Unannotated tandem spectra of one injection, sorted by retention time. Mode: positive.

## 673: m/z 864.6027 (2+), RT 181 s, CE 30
big peaks (above 33% of base peak): 133.0847; 145.1224; 159.1376; 179.6881; 182.2175; 205.2693; 209.7150; 215.0352; 215.4902; 299.0362; 438.8548; 613.5613; 1046.9509

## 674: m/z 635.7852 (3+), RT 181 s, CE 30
big peaks (above 33% of base peak): 133.0853; 147.1009; 159.1368; 177.1107; 191.1261; 313.4563; 338.0514; 376.4914; 705.4945; 1258.8076 | mid-size peaks (8-33%): 145.0517; 219.4286; 233.6651

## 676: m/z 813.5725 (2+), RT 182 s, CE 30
big peaks (above 33% of base peak): 133.0851; 134.8765; 136.1632; 145.1204; 146.3766; 147.1001; 156.5797; 159.1376; 167.3686; 173.8915; 179.1273; 188.9686; 189.1479; 191.1271; 214.3221; 323.2941; 333.3846; 424.1357; 442.8698; 583.2830; 930.9697; 1101.5485

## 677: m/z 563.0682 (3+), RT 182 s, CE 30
big peaks (above 33% of base peak): 132.6518; 133.0852; 147.1009; 165.6288; 177.1112; 203.1627; 212.3110; 224.8015; 229.8359; 531.0955; 600.2919; 949.4601 | mid-size peaks (8-33%): 125.8315; 128.7094; 129.8329

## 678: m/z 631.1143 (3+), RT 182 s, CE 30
big peaks (above 33% of base peak): 133.0851; 147.1008; 159.1369; 177.1118; 191.1272; 1569.1840 | mid-size peaks (8-33%): 133.0415; 145.1213; 161.1168; 205.1430; 218.1965; 506.8687; 907.1066

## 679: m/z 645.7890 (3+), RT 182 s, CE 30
big peaks (above 33% of base peak): 133.0853; 147.1015; 159.1377; 177.1109 | mid-size peaks (8-33%): 145.1211; 161.1180; 175.1325; 191.1268; 419.9811; 440.3889; 481.0063; 555.1492; 618.4637; 719.5591; 799.9448; 927.2796; 1112.4581

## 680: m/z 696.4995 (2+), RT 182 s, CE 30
big peaks (above 33% of base peak): 101.0956; 103.0749; 114.8388; 117.3973; 124.4396; 131.1056; 133.0858; 145.1226; 159.1383; 166.8240; 173.0586; 191.1273; 264.9301; 331.1126; 355.7296; 435.2143; 464.3051; 506.3456; 652.9836; 722.0465; 806.1597; 1167.6497

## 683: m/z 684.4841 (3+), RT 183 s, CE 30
big peaks (above 33% of base peak): 145.1214; 146.6502; 147.1011; 162.8544; 191.1274; 215.4014; 229.4411; 248.8634; 357.2273; 412.3722; 484.6589; 529.6305; 614.7767; 651.4736; 654.8400; 1907.3702

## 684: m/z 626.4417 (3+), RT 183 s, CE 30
big peaks (above 33% of base peak): 133.0853; 283.1425; 289.4655; 311.5582; 355.9028; 428.2561; 702.5620; 1073.8400; 1088.7773; 1681.9545; 1828.8953

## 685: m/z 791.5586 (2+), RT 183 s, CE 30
big peaks (above 33% of base peak): 131.1069; 133.0853; 145.1221; 159.1375; 214.5959; 255.0856; 292.6322; 515.0645; 612.1097 | mid-size peaks (8-33%): 121.1016; 177.1129; 203.1627

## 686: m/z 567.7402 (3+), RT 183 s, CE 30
big peaks (above 33% of base peak): 133.0851; 136.0715; 145.1219; 147.1010; 164.6923; 170.8190; 209.1077; 267.9457; 331.7969; 478.6835; 1079.3833; 1106.6759

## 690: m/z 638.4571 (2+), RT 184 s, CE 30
big peaks (above 33% of base peak): 89.0593; 92.0109; 103.0754; 133.0865 | mid-size peaks (8-33%): 91.1649; 95.6188; 101.0594; 101.0956; 101.1110; 101.8058; 102.1280; 103.6014; 147.1011; 191.1274; 202.7794; 217.2046; 219.8357; 560.8618; 774.1721; 935.3823; 1177.9178

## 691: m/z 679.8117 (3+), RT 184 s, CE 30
big peaks (above 33% of base peak): 140.5744; 145.1219; 159.1367; 177.1120; 191.1262; 284.2120; 291.9490; 510.0045

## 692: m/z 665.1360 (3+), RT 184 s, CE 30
big peaks (above 33% of base peak): 147.1018; 156.5143; 159.1380; 177.1121; 191.1277; 245.5253; 282.4480; 336.7817; 347.2596; 465.1420; 505.4517; 615.6772; 712.4100; 828.9473; 963.8369

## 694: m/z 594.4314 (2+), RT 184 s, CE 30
big peaks (above 33% of base peak): 89.0595; 92.0091; 101.0956; 103.0753; 133.0858; 147.1015; 696.9631 | mid-size peaks (8-33%): 101.0602; 111.9691; 118.1367; 162.2293; 191.1281; 206.4886; 285.2411

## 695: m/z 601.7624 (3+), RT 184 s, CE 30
big peaks (above 33% of base peak): 133.0853; 147.1010; 159.1378; 177.1118; 184.6498; 191.1275; 204.0609; 205.1404; 236.5862; 248.1277; 290.2827; 552.9510; 609.2466; 637.9609; 731.2415; 1270.5675; 1431.6334 | mid-size peaks (8-33%): 131.0508; 145.1220

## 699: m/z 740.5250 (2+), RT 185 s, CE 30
big peaks (above 33% of base peak): 103.0753; 114.2055; 133.0854; 145.1219; 159.1376; 178.4881; 203.2279; 205.1437; 269.3720; 290.9878; 441.8260; 661.2062; 818.2999 | mid-size peaks (8-33%): 112.9588

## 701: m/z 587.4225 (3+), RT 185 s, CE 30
big peaks (above 33% of base peak): 133.0851; 145.1211; 147.1008; 159.1376; 177.1110; 191.1263; 203.1634; 358.6599; 483.7206; 501.4261; 532.9327; 540.8605; 775.4978; 993.4645 | mid-size peaks (8-33%): 173.3464

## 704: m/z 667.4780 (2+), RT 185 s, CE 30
big peaks (above 33% of base peak): 92.0103; 101.0956; 103.0752; 133.0858; 145.1219; 147.1018; 159.1384; 177.1127; 1154.5951; 1177.4358 | mid-size peaks (8-33%): 110.0115; 115.1114; 191.1272; 287.4882; 309.8911; 360.5283; 367.2230; 397.1205

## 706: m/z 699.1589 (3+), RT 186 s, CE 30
big peaks (above 33% of base peak): 147.1008; 159.1376; 172.9500; 196.8357; 308.3493; 374.7246; 379.0118; 417.4312; 437.6971; 447.9313; 812.7782; 1089.4392; 1091.7466; 1155.6716; 1465.2189

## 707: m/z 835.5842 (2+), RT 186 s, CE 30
big peaks (above 33% of base peak): 133.0857; 143.7637; 148.9361; 162.2273; 191.1257; 265.2909; 269.6840; 277.9445; 413.5273; 447.3992; 468.7151; 520.5468; 565.0162; 691.4345; 796.9493; 1546.7062

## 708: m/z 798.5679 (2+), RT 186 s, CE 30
big peaks (above 33% of base peak): 116.1943; 145.1212; 147.1008; 159.1380; 165.6694; 278.7155; 279.1810; 383.6456; 483.4769; 502.6418; 540.2126; 627.8548; 681.6858; 745.9000; 1137.6294

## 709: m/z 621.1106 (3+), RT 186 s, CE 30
big peaks (above 33% of base peak): 131.1060; 133.0851; 139.1842; 145.1212; 147.1009; 220.9474; 235.5564; 285.4332; 354.6304; 422.3994; 483.0851; 570.7943; 599.0560; 1670.8918

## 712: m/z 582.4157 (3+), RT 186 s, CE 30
big peaks (above 33% of base peak): 133.0857; 147.1022; 312.3892; 547.0870; 694.9582; 697.1668; 1124.4668; 1296.7676; 1388.8915

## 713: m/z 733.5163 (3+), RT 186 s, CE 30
big peaks (above 33% of base peak): 170.0448; 196.0599; 327.9238; 355.6125; 449.3768; 449.5875; 1517.9885; 1619.4109

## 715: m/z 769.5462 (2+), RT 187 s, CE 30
big peaks (above 33% of base peak): 133.0858; 145.1226; 159.1376; 182.7404; 209.8666; 222.3470; 223.6438; 241.8619; 271.8429; 353.8581; 359.0398; 739.4128; 756.9193; 1380.0809

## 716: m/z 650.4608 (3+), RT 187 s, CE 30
big peaks (above 33% of base peak): 139.1368; 145.3034; 147.1008; 167.9165; 273.2205; 284.3029; 340.0524; 345.2557; 358.4800; 368.5356; 754.6301; 788.7357; 868.7151; 953.9171; 1109.8025

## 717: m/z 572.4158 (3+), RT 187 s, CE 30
big peaks (above 33% of base peak): 133.0844; 145.1212; 147.1007; 159.1369; 161.1180; 191.1260; 193.1490; 203.1622; 250.5231; 261.2803; 285.8125; 577.2378; 715.2347; 751.1721; 1314.4388 | mid-size peaks (8-33%): 149.5621

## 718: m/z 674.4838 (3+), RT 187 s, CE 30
big peaks (above 33% of base peak): 145.1212; 147.1009; 159.1374; 171.4485; 203.1624; 205.1432; 216.7348; 223.6197; 377.0875; 410.5514; 577.9395; 620.8491; 1333.2426

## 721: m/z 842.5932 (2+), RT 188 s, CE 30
big peaks (above 33% of base peak): 133.0852; 140.5242; 147.1008; 162.3458; 177.1104; 180.6192; 207.6674; 230.9818; 297.7650; 425.9286; 666.1249; 846.3083

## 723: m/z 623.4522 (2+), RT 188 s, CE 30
big peaks (above 33% of base peak): 89.0596; 92.0079; 101.0956; 133.0859 | mid-size peaks (8-33%): 92.0132; 92.9398; 93.5779; 103.0752; 104.1331; 137.4876; 183.4167; 187.9020; 245.7247; 250.1412; 677.4517; 829.6071; 1027.2935; 1176.5177

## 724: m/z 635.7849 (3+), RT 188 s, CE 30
big peaks (above 33% of base peak): 133.0852; 134.7297; 150.3289; 252.8149; 266.9541; 454.6131; 1196.3616; 1452.4327

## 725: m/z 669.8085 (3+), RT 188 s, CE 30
big peaks (above 33% of base peak): 191.1274; 228.1534; 230.8190; 327.3986; 393.8241; 970.4689; 1714.2124

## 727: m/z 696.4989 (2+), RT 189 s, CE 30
big peaks (above 33% of base peak): 103.0754; 131.1059; 133.0860; 145.1221; 159.1369; 173.9084; 173.9538; 187.9056; 217.7063; 248.4356; 272.3965; 302.7234; 346.4883; 347.1977; 595.6733

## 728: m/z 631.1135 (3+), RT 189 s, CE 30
big peaks (above 33% of base peak): 133.0851; 146.6037; 147.1008; 165.4855; 175.9422; 248.4394; 304.2825; 338.5116; 365.7932; 486.5772; 1099.2925; 1311.8879; 1517.4330

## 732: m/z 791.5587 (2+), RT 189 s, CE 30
big peaks (above 33% of base peak): 120.9894; 121.6510; 133.0851; 146.2671; 159.1366; 233.1509; 491.4286; 499.0371; 581.8796; 868.3267; 1495.1987

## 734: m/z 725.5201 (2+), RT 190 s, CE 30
big peaks (above 33% of base peak): 101.0593; 133.0845; 143.1834; 145.1226; 147.1002; 153.1544; 159.1377; 225.6109; 249.0119; 771.7052; 861.2370

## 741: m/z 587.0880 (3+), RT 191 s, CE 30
big peaks (above 33% of base peak): 129.6702; 133.0852; 147.1007; 150.0887; 154.0027; 172.7231; 191.1271; 207.1404; 230.6537; 496.1375; 845.3616; 923.9322; 1011.2478; 1244.8451

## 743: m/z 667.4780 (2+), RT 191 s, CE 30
big peaks (above 33% of base peak): 92.0104; 99.9238; 103.0752; 133.0866; 139.7715; 159.1376; 212.5950; 333.7774; 353.6306; 696.7340

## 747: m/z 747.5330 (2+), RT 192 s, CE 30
big peaks (above 33% of base peak): 103.0749; 112.8349; 131.3473; 132.7553; 133.0859; 159.1377; 161.5456; 191.1282; 235.4306; 347.3837; 1068.3817

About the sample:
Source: Mus musculus
Acquired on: Thermo Q Exactive Orbitrap
Run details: dose: 100 uM; treatment: branched-chain fatty acid mix (iso-FA 16:0, iso-FA 17:0, anteiso-FA 17:0); genotype: wild type; material: differentiated adipocytes (cultured cells); time: 96 h; strain: 3T3-L1
Data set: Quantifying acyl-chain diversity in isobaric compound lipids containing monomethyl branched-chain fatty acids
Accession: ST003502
